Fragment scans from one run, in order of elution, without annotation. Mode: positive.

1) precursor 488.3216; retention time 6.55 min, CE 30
TOP (above 70% of base peak): 88.112
HIGH (30-70%): 59.061; 62.942; 74.030; 227.786; 351.976

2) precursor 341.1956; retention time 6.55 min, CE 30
TOP (above 70% of base peak): 58.480; 71.756; 111.071; 288.620

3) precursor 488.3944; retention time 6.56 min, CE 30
TOP (above 70% of base peak): 88.112
HIGH (30-70%): 119.770
MID (10-30%): 62.363; 66.283; 99.660; 205.031

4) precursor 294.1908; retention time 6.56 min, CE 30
TOP (above 70% of base peak): 76.608; 224.041; 224.667; 240.831; 262.303

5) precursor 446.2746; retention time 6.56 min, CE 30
TOP (above 70% of base peak): 88.112
MID (10-30%): 53.299; 97.065; 100.820; 206.216

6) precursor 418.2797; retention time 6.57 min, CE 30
TOP (above 70% of base peak): 88.112
HIGH (30-70%): 70.880; 115.075

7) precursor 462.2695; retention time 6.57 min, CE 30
TOP (above 70% of base peak): 88.112; 159.065
HIGH (30-70%): 59.060; 97.064; 102.128; 160.069; 203.920; 384.319

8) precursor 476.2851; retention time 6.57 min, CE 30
TOP (above 70% of base peak): 88.112
HIGH (30-70%): 59.060; 72.965; 471.709

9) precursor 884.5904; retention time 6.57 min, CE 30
TOP (above 70% of base peak): 184.073
LOW (below 10%): 93.871; 335.900; 826.542

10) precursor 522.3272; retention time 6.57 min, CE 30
TOP (above 70% of base peak): 79.955; 92.886; 141.078; 307.171; 407.692

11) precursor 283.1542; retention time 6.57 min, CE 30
TOP (above 70% of base peak): 54.416; 59.902; 116.768; 238.154

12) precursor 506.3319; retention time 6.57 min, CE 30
TOP (above 70% of base peak): 88.112
HIGH (30-70%): 123.080; 325.134; 443.362; 460.863

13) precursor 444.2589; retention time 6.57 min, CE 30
TOP (above 70% of base peak): 88.112
HIGH (30-70%): 102.128; 135.974; 199.082; 438.739

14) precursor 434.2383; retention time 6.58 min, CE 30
TOP (above 70% of base peak): 88.112
HIGH (30-70%): 68.116; 108.979; 143.018; 149.800

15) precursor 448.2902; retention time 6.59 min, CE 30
TOP (above 70% of base peak): 88.112
MID (10-30%): 67.797; 206.687; 409.151

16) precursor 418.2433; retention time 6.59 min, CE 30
TOP (above 70% of base peak): 88.112
HIGH (30-70%): 69.397; 89.579; 90.170; 150.652; 157.806

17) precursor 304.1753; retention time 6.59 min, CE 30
TOP (above 70% of base peak): 52.927; 58.830; 84.280; 87.099; 87.432; 95.732; 99.812; 117.761; 119.446; 144.800; 259.270

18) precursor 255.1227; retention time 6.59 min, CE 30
TOP (above 70% of base peak): 53.814; 63.178; 74.347; 74.581; 79.706; 84.231; 85.866; 87.676; 97.472; 101.401; 209.408; 255.125

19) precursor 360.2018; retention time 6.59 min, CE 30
TOP (above 70% of base peak): 88.112
HIGH (30-70%): 70.638; 182.012; 274.284

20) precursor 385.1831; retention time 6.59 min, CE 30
TOP (above 70% of base peak): 97.064; 109.065; 115.075; 143.070
HIGH (30-70%): 59.060; 62.064; 88.112; 91.072; 95.085; 98.935; 109.101; 123.117; 371.141

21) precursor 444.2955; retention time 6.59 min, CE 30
TOP (above 70% of base peak): 88.112
HIGH (30-70%): 59.060; 85.927; 143.117; 253.188

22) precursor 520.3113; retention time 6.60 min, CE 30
TOP (above 70% of base peak): 57.132; 59.628; 74.908; 113.059; 123.474; 168.592; 389.546; 478.821

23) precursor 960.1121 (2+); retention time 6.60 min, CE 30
TOP (above 70% of base peak): 942.123; 942.627
HIGH (30-70%): 943.121
MID (10-30%): 166.159; 184.169; 202.108; 1718.099; 1719.080
LOW (below 10%): 284.188; 285.183; 367.260; 385.269; 567.365; 650.443; 791.527; 800.528; 1051.632; 1334.844

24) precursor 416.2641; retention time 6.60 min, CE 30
TOP (above 70% of base peak): 88.112; 321.258
HIGH (30-70%): 59.067; 123.080; 124.006; 182.974

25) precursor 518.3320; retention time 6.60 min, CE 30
TOP (above 70% of base peak): 88.112
HIGH (30-70%): 56.908; 251.995; 270.202

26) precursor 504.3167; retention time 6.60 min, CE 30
TOP (above 70% of base peak): 88.112
HIGH (30-70%): 59.060; 339.720; 418.094

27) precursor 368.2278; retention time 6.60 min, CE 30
TOP (above 70% of base peak): 58.829; 66.153; 73.354; 185.960; 243.074; 291.550

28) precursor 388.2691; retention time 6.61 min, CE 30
TOP (above 70% of base peak): 88.112
MID (10-30%): 50.022; 50.079; 67.043

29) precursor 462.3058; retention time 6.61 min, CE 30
TOP (above 70% of base peak): 88.112
HIGH (30-70%): 102.128; 159.859; 300.312

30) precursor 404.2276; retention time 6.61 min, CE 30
TOP (above 70% of base peak): 88.112
HIGH (30-70%): 115.074; 117.965; 142.116

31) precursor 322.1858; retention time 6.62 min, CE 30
TOP (above 70% of base peak): 53.662; 122.006; 234.552

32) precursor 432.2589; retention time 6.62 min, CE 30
TOP (above 70% of base peak): 88.112
HIGH (30-70%): 72.997; 123.081; 284.698; 341.183; 406.879

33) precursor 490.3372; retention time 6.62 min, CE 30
TOP (above 70% of base peak): 53.209; 59.060; 66.684; 88.112; 95.260; 123.080; 123.747; 145.416; 186.249
HIGH (30-70%): 88.533

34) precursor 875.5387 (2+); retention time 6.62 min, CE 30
TOP (above 70% of base peak): 857.550; 858.049
HIGH (30-70%): 166.159; 216.124
MID (10-30%): 184.072; 284.187; 366.763; 367.261; 858.560; 875.547; 1416.916; 1548.952; 1549.937
LOW (below 10%): 285.183; 294.884; 485.289; 819.510; 1134.720

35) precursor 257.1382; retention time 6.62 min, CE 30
TOP (above 70% of base peak): 68.006

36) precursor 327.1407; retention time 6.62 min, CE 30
TOP (above 70% of base peak): 65.355; 83.567; 91.169; 255.282

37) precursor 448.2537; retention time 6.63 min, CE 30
TOP (above 70% of base peak): 88.112
HIGH (30-70%): 57.439
MID (10-30%): 70.708; 87.791; 256.481

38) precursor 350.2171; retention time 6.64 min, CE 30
TOP (above 70% of base peak): 115.085; 122.946; 281.630; 324.834

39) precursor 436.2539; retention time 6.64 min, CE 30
TOP (above 70% of base peak): 149.024
HIGH (30-70%): 71.086; 167.033
MID (10-30%): 160.157; 297.162

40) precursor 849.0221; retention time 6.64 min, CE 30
TOP (above 70% of base peak): 665.454
HIGH (30-70%): 146.982; 666.457
MID (10-30%): 789.446
LOW (below 10%): 91.054; 93.070; 95.085; 105.070; 117.069; 119.086; 131.086; 159.117; 184.073; 359.258; 487.222; 643.473; 644.476; 790.448

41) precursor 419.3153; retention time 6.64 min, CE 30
TOP (above 70% of base peak): 71.085; 149.023
HIGH (30-70%): 57.070; 59.060; 85.101
MID (10-30%): 265.033

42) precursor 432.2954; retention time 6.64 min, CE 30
TOP (above 70% of base peak): 88.112
HIGH (30-70%): 119.086; 341.180
MID (10-30%): 101.099; 111.084

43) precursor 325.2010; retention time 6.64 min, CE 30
TOP (above 70% of base peak): 75.946; 95.085; 111.043; 123.081

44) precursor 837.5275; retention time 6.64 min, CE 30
TOP (above 70% of base peak): 184.073
LOW (below 10%): 125.000; 146.982; 185.077; 198.975; 439.533; 524.316; 568.594; 649.014; 665.458

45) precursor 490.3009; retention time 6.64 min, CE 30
TOP (above 70% of base peak): 88.112
HIGH (30-70%): 99.938; 138.034; 216.216; 233.019; 447.765

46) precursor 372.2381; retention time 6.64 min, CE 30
TOP (above 70% of base peak): 88.112
MID (10-30%): 68.312; 78.686; 131.658; 183.319

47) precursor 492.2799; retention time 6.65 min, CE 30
TOP (above 70% of base peak): 59.060; 102.128
HIGH (30-70%): 74.096; 123.081; 216.895; 244.725; 462.810

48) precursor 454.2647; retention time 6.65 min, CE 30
TOP (above 70% of base peak): 63.470; 75.283; 147.827; 287.261

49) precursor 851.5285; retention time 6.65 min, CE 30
TOP (above 70% of base peak): 184.073
HIGH (30-70%): 146.983; 667.468; 668.467
MID (10-30%): 243.897; 261.206; 356.345; 525.858; 792.458

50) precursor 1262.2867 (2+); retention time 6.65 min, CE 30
TOP (above 70% of base peak): 665.456
HIGH (30-70%): 666.453; 789.452; 848.524
MID (10-30%): 437.020; 467.980; 652.584; 790.462; 849.530

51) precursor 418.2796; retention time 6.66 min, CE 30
TOP (above 70% of base peak): 88.112
HIGH (30-70%): 74.096
MID (10-30%): 62.019; 99.044; 102.128; 127.012; 191.227; 376.400

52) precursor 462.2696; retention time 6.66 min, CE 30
TOP (above 70% of base peak): 88.112
HIGH (30-70%): 97.065; 102.127; 111.942; 123.080; 155.864; 159.065

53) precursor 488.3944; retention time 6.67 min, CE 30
TOP (above 70% of base peak): 88.112
HIGH (30-70%): 57.902; 144.884; 245.984; 246.015; 377.986; 434.729

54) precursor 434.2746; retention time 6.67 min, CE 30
TOP (above 70% of base peak): 88.112
HIGH (30-70%): 52.976; 56.987; 74.096; 98.961; 102.066; 159.889; 169.087; 358.088

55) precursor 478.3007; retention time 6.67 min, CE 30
TOP (above 70% of base peak): 88.112
MID (10-30%): 59.060; 76.976; 101.060

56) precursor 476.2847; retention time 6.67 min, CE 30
TOP (above 70% of base peak): 88.112
HIGH (30-70%): 61.442; 72.657; 113.743; 188.932; 299.338

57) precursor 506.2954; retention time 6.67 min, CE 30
TOP (above 70% of base peak): 88.112
HIGH (30-70%): 221.349
MID (10-30%): 99.044; 254.716

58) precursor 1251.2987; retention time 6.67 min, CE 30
TOP (above 70% of base peak): 159.041; 275.440

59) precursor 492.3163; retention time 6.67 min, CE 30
TOP (above 70% of base peak): 88.112; 102.128
HIGH (30-70%): 59.060; 101.075; 123.091; 390.452

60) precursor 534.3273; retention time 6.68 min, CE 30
TOP (above 70% of base peak): 88.112; 410.011
HIGH (30-70%): 97.064; 116.888

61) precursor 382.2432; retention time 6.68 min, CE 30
TOP (above 70% of base peak): 54.298; 101.378; 106.797; 246.042; 282.788

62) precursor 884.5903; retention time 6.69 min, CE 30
TOP (above 70% of base peak): 184.073
LOW (below 10%): 722.666; 786.384

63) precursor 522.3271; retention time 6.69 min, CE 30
TOP (above 70% of base peak): 88.112
HIGH (30-70%): 70.845; 99.044; 110.453; 197.339; 235.201; 367.497; 381.629

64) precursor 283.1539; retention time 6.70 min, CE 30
TOP (above 70% of base peak): 137.097; 213.978; 283.153

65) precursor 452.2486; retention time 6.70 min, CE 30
TOP (above 70% of base peak): 89.059; 133.086; 247.400
HIGH (30-70%): 92.184; 196.263; 301.704

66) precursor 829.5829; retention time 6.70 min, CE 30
TOP (above 70% of base peak): 184.073
MID (10-30%): 185.076; 186.078
LOW (below 10%): 125.000; 184.052; 219.175; 453.061

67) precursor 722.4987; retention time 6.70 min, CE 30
TOP (above 70% of base peak): 119.086
HIGH (30-70%): 185.849; 190.961; 201.116; 257.923

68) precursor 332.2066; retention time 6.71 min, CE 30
TOP (above 70% of base peak): 88.112
HIGH (30-70%): 69.043; 74.096; 113.058; 169.085; 241.244

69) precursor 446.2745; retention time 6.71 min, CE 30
TOP (above 70% of base peak): 88.112
MID (10-30%): 59.061; 77.982; 314.470

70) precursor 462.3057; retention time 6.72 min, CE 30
TOP (above 70% of base peak): 88.112; 102.128
HIGH (30-70%): 60.081; 97.064; 251.203

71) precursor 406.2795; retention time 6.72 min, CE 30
TOP (above 70% of base peak): 88.112
HIGH (30-70%): 286.003

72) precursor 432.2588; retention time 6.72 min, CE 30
TOP (above 70% of base peak): 88.112
MID (10-30%): 74.096; 159.065; 405.312

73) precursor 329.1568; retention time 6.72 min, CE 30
TOP (above 70% of base peak): 84.078; 140.900; 274.771; 329.160

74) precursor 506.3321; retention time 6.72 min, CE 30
TOP (above 70% of base peak): 88.112
MID (10-30%): 97.064; 123.080; 440.998

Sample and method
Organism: Caenorhabditis elegans
Instrument: Thermo Orbitrap ID-X Tribrid
Sample: material: whole worms (day 1 adults); time: day 1 adult; method: positive mode lipidomics, C18; medium: NGM plates with OP50, 51 mM NaCl; genotype: osm-8(dr170) mutant; chromatography: Reversed phase; Thermo Accucore Vanquish C18+ UHPLC (100 x 2.1mm, 1.5um)
Title: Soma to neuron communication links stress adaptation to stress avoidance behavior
